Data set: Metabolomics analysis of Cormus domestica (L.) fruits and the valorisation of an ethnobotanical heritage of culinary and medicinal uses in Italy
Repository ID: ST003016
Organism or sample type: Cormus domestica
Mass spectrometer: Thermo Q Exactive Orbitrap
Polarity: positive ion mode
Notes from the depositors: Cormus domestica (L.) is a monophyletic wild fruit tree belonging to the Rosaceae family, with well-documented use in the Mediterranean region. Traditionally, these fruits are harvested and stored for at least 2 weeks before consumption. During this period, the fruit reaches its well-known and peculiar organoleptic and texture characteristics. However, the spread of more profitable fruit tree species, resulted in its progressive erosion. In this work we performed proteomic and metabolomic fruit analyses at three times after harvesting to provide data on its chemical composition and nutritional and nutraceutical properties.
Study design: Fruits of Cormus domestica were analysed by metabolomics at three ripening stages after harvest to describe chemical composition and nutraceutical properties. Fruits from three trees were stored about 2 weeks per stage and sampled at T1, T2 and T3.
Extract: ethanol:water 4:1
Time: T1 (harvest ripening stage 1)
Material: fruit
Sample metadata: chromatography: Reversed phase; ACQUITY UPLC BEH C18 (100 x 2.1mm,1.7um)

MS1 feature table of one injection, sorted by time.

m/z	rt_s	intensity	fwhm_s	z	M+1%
102.970	2	3.5e6	2	-	-
136.021	2	1.9e6	25	-	-
163.060	3	1.7e6	25	1	7
97.028	4	1.9e6	25	-	-
143.034	4	1.5e6	2	-	-
255.231	6	1.7e6	25	-	-
111.044	6	1.1e6	25	-	-
130.159	6	8.0e6	25	-	-
122.096	6	2.1e6	25	-	-
283.282	6	1.9e6	25	1	7
121.966	6	1.7e6	23	-	-
283.263	6	1.6e6	25	-	-
103.039	6	1.4e6	25	-	-
109.028	6	1.0e6	24	-	-
143.034	6	1.6e6	2	-	-
183.086	7	2.7e6	25	-	-
85.028	7	3.0e6	25	-	-
99.080	9	1.1e6	25	-	-
127.039	12	7.4e6	24	-	-
143.034	12	1.6e6	7	-	-
113.023	12	1.4e6	25	-	-
391.284	13	1.1e6	24	-	-
102.970	15	4.1e6	8	-	-
129.052	17	4.3e6	25	-	-
102.970	17	4.2e6	5	-	-
99.044	19	1.9e6	25	-	-
117.054	19	1.8e6	25	-	-
143.034	19	1.5e6	6	-	-
118.086	20	6.8e6	23	-	-
102.128	20	3.4e6	25	-	-
143.034	21	1.5e6	2	-	-
123.055	21	1.3e6	25	-	-
102.970	21	4.1e6	2	-	-
143.034	22	1.6e6	1	-	-
150.969	23	4.0e6	23	-	-
159.969	23	2.5e6	23	-	-
164.984	23	2.1e6	22	-	-
173.984	23	1.4e6	23	-	-
161.969	23	1.4e6	23	-	-
136.953	23	9.5e5	23	-	-
146.165	23	9.6e6	2	1	8
149.002	23	4.3e6	22	-	-
111.023	23	2.9e6	23	-	-
125.039	23	2.8e6	22	-	-
121.007	23	2.1e6	3	-	-
139.018	23	1.5e6	25	-	-
265.023	24	4.1e6	3	-	-
308.218	24	1.0e6	3	-	-
129.003	24	2.1e6	2	-	-
132.050	24	9.5e5	2	-	-
143.035	24	1.0e7	2	1	13
146.030	24	8.5e6	2	1	12
88.952	24	7.7e6	2	-	-
111.009	24	6.9e6	2	-	-
251.160	24	6.8e6	3	1	16
156.014	24	6.7e6	2	1	11
100.024	24	4.2e6	2	-	-
442.878	24	4.1e6	2	1	32
458.855	24	3.8e6	2	-	-
149.953	24	3.7e6	3	-	-
166.025	24	3.7e6	2	1	18
202.970	24	3.6e6	2	-	-
129.979	24	2.4e6	2	-	-
82.014	24	2.3e6	2	-	-
86.025	24	1.7e6	2	-	-
220.943	24	1.7e6	2	-	-
182.902	24	1.6e6	2	-	-
272.943	24	1.6e6	2	-	-
162.007	24	1.6e6	2	-	-
240.917	24	1.6e6	2	-	-
110.960	24	1.5e6	2	-	-
175.045	24	1.3e6	3	-	-
236.994	24	1.1e6	2	-	-
174.061	24	1.1e6	2	-	-
302.936	24	1.1e6	2	-	-
268.947	24	1.0e6	2	-	-
284.925	24	9.8e5	2	-	-
218.948	25	9.9e6	2	-	-
171.991	25	9.4e6	2	-	-
138.991	25	9.2e6	2	-	-
179.040	25	8.8e6	2	1	15
217.951	25	8.8e6	2	1	18
165.060	25	7.4e6	2	1	12
250.938	25	6.5e6	2	-	-
346.908	25	6.0e6	2	1	16
138.989	25	5.4e6	2	-	-
176.970	25	5.4e6	2	-	-
249.045	25	5.1e6	3	-	-
160.045	25	5.1e6	2	-	-
152.046	25	5.0e6	2	-	-
144.981	25	5.0e6	2	-	-
124.973	25	4.9e6	2	-	-
89.107	25	4.9e6	2	-	-
177.007	25	4.5e6	3	-	-
114.040	25	4.3e6	2	-	-
239.966	25	3.8e6	2	-	-
72.081	25	3.7e6	2	-	-
330.931	25	3.6e6	2	1	33
344.875	25	3.6e6	2	-	-
241.999	25	3.6e6	2	1	28
264.954	25	3.6e6	2	-	-
215.989	25	3.5e6	2	-	-
152.968	25	3.4e6	2	-	-
182.962	25	3.4e6	2	-	-
195.017	25	2.9e6	2	-	-
362.886	25	2.8e6	2	-	-
191.022	25	2.7e6	3	-	-
234.181	25	2.6e6	3	-	-
158.963	25	2.6e6	25	-	-
258.927	25	2.4e6	2	-	-
109.034	25	2.4e6	2	-	-
70.979	25	2.3e6	2	-	-
73.013	25	2.1e6	2	-	-
257.977	25	2.1e6	2	-	-
256.015	25	2.1e6	2	-	-
256.894	25	2.0e6	2	-	-
254.932	25	1.9e6	2	-	-
142.949	25	1.8e6	16	-	-
221.981	25	1.8e6	2	-	-
174.991	25	1.7e6	3	-	-
194.981	25	1.7e6	2	-	-
174.024	25	1.7e6	2	-	-
236.921	25	1.6e6	2	-	-
348.941	25	1.6e6	2	-	-
70.980	25	1.6e6	2	-	-
362.957	25	1.6e6	2	-	-
474.833	25	1.6e6	2	-	-
267.038	25	1.5e6	2	-	-
176.023	25	1.4e6	2	-	-
160.993	25	1.4e6	2	-	-
260.923	25	1.3e6	2	-	-
426.900	25	1.2e6	2	-	-
256.929	25	1.2e6	2	-	-
189.024	25	1.2e6	1	-	-
251.043	25	1.1e6	2	-	-
274.940	25	1.1e6	2	-	-
74.975	25	1.1e6	2	-	-
258.891	25	1.0e6	2	-	-
79.018	25	1.0e6	2	-	-
288.956	25	9.7e5	2	-	-
364.918	25	9.7e5	2	-	-
400.938	25	9.6e5	1	-	-
588.813	25	9.5e5	1	-	-
161.029	25	7.0e6	3	1	11
262.992	25	4.9e6	2	1	11
328.897	25	4.1e6	2	1	22
140.952	25	3.6e6	3	-	-
201.973	25	3.3e6	2	-	-
360.924	25	2.8e6	2	-	-
344.946	25	2.2e6	2	-	-
286.958	25	2.1e6	2	-	-
398.905	25	2.0e6	2	-	-
572.835	25	1.9e6	2	-	-
90.526	25	1.7e6	2	-	-
144.948	25	1.7e6	4	-	-
159.050	25	1.7e6	2	-	-
160.960	25	1.6e6	25	-	-
312.920	25	1.6e6	2	-	-
255.944	25	1.6e6	2	-	-
376.901	25	1.4e6	2	-	-
223.989	25	1.3e6	2	-	-
172.978	25	1.3e6	2	-	-
183.963	25	1.3e6	2	-	-
270.910	25	1.2e6	2	-	-
242.914	25	1.1e6	2	-	-
190.002	25	1.1e6	2	-	-
174.975	25	1.0e6	3	-	-
98.975	25	9.9e5	2	-	-
173.066	25	9.8e5	2	-	-
238.884	25	9.5e5	2	-	-
130.086	25	2.4e6	1	-	-
156.042	26	3.7e6	1	-	-
168.921	26	2.8e6	1	-	-
322.864	26	8.8e6	1	-	-
404.827	26	8.1e6	1	1	14
420.805	26	7.3e6	1	-	-
488.789	26	7.2e6	1	-	-
338.841	26	3.9e6	1	-	-
490.786	26	3.4e6	1	-	-
572.750	26	3.1e6	1	-	-
588.727	26	2.5e6	1	-	-
422.803	26	2.0e6	1	-	-
506.764	26	1.9e6	1	-	-
254.880	26	1.8e6	1	-	-
472.814	26	1.1e6	1	-	-
324.861	26	1.1e6	1	-	-
284.137	26	9.6e5	1	-	-
504.766	26	4.7e6	1	-	-
590.725	26	1.0e6	1	-	-
294.843	26	8.1e6	1	-	-
526.757	26	5.9e6	1	-	-
546.727	26	5.3e6	1	-	-
442.796	26	5.2e6	1	-	-
358.834	26	5.2e6	2	-	-
710.653	26	4.8e6	1	-	-
190.912	26	4.3e6	2	-	-
320.235	26	4.1e6	2	1	21
462.765	26	3.8e6	1	-	-
218.042	26	3.6e6	2	-	-
712.652	26	3.6e6	1	-	-
